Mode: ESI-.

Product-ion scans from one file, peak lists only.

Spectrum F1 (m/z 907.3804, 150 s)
+++ [above 50% of base peak]	716.322
++ [10-50%]	686.311
+ [below 10%]	698.311; 717.324

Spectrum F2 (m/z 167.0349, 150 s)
+++ [above 50% of base peak]	167.035

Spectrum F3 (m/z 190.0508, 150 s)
+++ [above 50% of base peak]	190.051

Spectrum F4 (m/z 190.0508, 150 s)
+++ [above 50% of base peak]	93.035

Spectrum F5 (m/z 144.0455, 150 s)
+++ [above 50% of base peak]	144.046
++ [10-50%]	102.056

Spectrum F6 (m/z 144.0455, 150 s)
+++ [above 50% of base peak]	144.046
++ [10-50%]	102.056

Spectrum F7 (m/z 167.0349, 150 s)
+++ [above 50% of base peak]	167.035
++ [10-50%]	123.045

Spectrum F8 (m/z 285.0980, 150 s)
+++ [above 50% of base peak]	285.098

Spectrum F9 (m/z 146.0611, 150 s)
+++ [above 50% of base peak]	146.061
+ [below 10%]	144.067

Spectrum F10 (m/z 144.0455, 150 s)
+++ [above 50% of base peak]	144.046
++ [10-50%]	102.056

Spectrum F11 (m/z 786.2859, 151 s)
+++ [above 50% of base peak]	740.280
++ [10-50%]	202.079; 710.269
+ [below 10%]	741.282

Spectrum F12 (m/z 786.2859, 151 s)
+++ [above 50% of base peak]	740.280
++ [10-50%]	710.270
+ [below 10%]	202.079; 741.282

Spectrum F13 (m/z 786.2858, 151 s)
+++ [above 50% of base peak]	740.280
++ [10-50%]	202.079; 710.270

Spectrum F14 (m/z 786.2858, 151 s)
+++ [above 50% of base peak]	786.286

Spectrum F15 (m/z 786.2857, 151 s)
+++ [above 50% of base peak]	740.281
++ [10-50%]	710.270
+ [below 10%]	692.260; 741.283

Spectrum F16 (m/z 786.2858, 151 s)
+++ [above 50% of base peak]	740.280
++ [10-50%]	710.269
+ [below 10%]	741.282

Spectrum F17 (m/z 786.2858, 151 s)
+++ [above 50% of base peak]	740.280
++ [10-50%]	710.270
+ [below 10%]	202.079; 741.283

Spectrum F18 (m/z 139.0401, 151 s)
+++ [above 50% of base peak]	95.050
++ [10-50%]	139.041

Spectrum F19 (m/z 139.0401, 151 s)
+++ [above 50% of base peak]	95.050; 139.040

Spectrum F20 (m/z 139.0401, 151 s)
+++ [above 50% of base peak]	95.050; 139.041

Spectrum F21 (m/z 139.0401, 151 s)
+++ [above 50% of base peak]	95.050; 139.041

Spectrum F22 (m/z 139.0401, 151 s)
+++ [above 50% of base peak]	95.050; 139.041

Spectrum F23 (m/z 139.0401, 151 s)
+++ [above 50% of base peak]	95.050; 139.040

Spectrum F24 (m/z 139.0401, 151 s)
+++ [above 50% of base peak]	95.050; 139.041

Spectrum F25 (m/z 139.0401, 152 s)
+++ [above 50% of base peak]	95.050
++ [10-50%]	139.041

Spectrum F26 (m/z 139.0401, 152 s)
+++ [above 50% of base peak]	95.050
++ [10-50%]	139.041

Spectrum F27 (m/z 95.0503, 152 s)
+++ [above 50% of base peak]	95.050
++ [10-50%]	93.035

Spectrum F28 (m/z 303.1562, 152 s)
+++ [above 50% of base peak]	303.156

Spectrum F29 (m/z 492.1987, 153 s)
+++ [above 50% of base peak]	492.199

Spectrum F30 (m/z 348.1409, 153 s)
+++ [above 50% of base peak]	348.141

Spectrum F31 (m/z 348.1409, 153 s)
+++ [above 50% of base peak]	285.146
++ [10-50%]	61.988; 173.093; 202.079

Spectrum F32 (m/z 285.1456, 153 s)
+++ [above 50% of base peak]	285.146

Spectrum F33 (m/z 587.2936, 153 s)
+++ [above 50% of base peak]	301.141
++ [10-50%]	302.144
+ [below 10%]	587.294

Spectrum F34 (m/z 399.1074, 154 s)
+++ [above 50% of base peak]	96.960
+ [below 10%]	202.079

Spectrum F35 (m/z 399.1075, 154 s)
+++ [above 50% of base peak]	96.960
+ [below 10%]	202.079

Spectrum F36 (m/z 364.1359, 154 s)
+++ [above 50% of base peak]	202.079; 301.141
++ [10-50%]	61.988; 129.067; 171.078

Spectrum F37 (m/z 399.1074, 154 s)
+++ [above 50% of base peak]	96.960
+ [below 10%]	202.079

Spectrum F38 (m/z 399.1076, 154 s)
+++ [above 50% of base peak]	96.960
+ [below 10%]	202.079; 327.000

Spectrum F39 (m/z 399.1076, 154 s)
+++ [above 50% of base peak]	96.960
+ [below 10%]	202.079

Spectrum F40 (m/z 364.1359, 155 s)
+++ [above 50% of base peak]	301.141
++ [10-50%]	302.144
+ [below 10%]	364.136

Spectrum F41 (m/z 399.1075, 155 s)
+++ [above 50% of base peak]	301.141
++ [10-50%]	302.144
+ [below 10%]	364.136

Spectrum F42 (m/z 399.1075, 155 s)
+++ [above 50% of base peak]	96.960
+ [below 10%]	202.079

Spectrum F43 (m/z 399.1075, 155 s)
+++ [above 50% of base peak]	96.960
+ [below 10%]	202.079

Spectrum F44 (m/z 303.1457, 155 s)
+++ [above 50% of base peak]	301.141

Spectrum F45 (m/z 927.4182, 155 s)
+++ [above 50% of base peak]	927.418

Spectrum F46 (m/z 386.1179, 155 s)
+++ [above 50% of base peak]	386.118

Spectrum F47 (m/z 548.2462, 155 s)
+++ [above 50% of base peak]	246.098; 301.141
++ [10-50%]	145.051; 202.079

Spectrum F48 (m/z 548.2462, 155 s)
+++ [above 50% of base peak]	548.246
+ [below 10%]	544.251

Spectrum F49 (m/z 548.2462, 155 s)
+++ [above 50% of base peak]	202.079; 246.098; 301.141

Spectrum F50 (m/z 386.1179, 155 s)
+++ [above 50% of base peak]	61.988; 129.067; 171.078; 301.141
++ [10-50%]	99.045; 189.088; 202.079; 386.117

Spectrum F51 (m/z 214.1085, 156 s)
+++ [above 50% of base peak]	214.108

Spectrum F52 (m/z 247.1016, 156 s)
+++ [above 50% of base peak]	247.102
++ [10-50%]	242.103

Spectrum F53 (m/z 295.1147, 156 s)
+++ [above 50% of base peak]	232.119
++ [10-50%]	181.072; 233.122
+ [below 10%]	131.071; 183.066; 295.115

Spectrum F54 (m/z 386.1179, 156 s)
+++ [above 50% of base peak]	61.988; 129.067; 202.079; 301.141
++ [10-50%]	171.078

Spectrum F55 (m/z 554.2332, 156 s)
+++ [above 50% of base peak]	554.233

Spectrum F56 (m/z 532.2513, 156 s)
+++ [above 50% of base peak]	532.251

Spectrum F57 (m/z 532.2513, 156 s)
+++ [above 50% of base peak]	202.079; 301.141

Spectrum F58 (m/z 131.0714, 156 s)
+++ [above 50% of base peak]	131.071

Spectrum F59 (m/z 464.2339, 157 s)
+++ [above 50% of base peak]	463.231
++ [10-50%]	464.233

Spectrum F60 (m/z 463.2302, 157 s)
+++ [above 50% of base peak]	232.119
++ [10-50%]	131.072; 202.079; 230.104
